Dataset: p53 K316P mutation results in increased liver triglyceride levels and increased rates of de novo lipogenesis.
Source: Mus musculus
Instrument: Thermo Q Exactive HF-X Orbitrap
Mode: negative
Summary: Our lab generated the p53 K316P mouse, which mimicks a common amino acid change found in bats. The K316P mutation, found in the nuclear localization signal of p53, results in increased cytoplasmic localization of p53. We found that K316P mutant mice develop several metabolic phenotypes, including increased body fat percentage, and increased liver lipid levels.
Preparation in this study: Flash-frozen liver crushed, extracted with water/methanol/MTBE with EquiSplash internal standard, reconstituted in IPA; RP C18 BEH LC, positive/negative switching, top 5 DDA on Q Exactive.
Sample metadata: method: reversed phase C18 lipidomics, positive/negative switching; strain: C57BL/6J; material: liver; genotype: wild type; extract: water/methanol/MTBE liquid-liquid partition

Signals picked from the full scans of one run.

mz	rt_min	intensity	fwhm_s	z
863.5526	13.94	3.3e5	9	-
1119.9063	13.94	2.4e5	5	-
331.0004	13.94	1.6e5	53	-
513.0174	13.94	1.4e5	23	-
427.0011	13.94	1.3e5	46	-
475.0202	13.94	1.1e5	12	-
1067.8759	13.96	3.0e5	5	-
855.5976	13.96	1.6e5	26	-
490.9953	13.96	1.3e5	84	-
348.9912	13.96	1.2e5	76	-
694.6366	13.96	1.2e5	10	-
352.9848	13.96	1.1e5	16	-
498.0431	13.96	1.0e5	8	-
823.0548	13.96	8.5e4	10	-
407.0129	13.96	8.3e4	11	-
279.0066	13.96	7.5e4	12	-
1466.0183	13.99	4.9e5	6	1
1413.9822	13.99	2.6e5	8	1
863.6118	13.99	1.6e5	7	-
315.0071	13.99	1.3e5	10	-
464.9985	13.99	1.2e5	20	-
385.0104	13.99	1.2e5	11	-
1093.8923	14.01	4.7e5	8	1
1439.9993	14.01	3.8e5	8	1
248.9605	14.01	1.4e5	10	-
471.0077	14.01	1.4e5	55	-
323.0133	14.01	1.4e5	50	-
404.9972	14.01	1.1e5	45	-
320.9979	14.01	9.5e4	7	-
312.9918	14.01	8.9e4	14	-
341.0040	14.03	1.8e5	34	-
1765.9510	14.03	1.1e5	8	-
527.0144	14.03	1.1e5	25	-
381.0164	14.03	1.0e5	37	-
465.0174	14.03	9.5e4	11	-
441.0324	14.03	9.2e4	10	-
1002.8522	14.05	4.8e5	7	1
843.0644	14.05	1.9e5	31	-
387.1148	14.05	1.8e5	7	-
302.2230	14.05	1.7e5	22	-
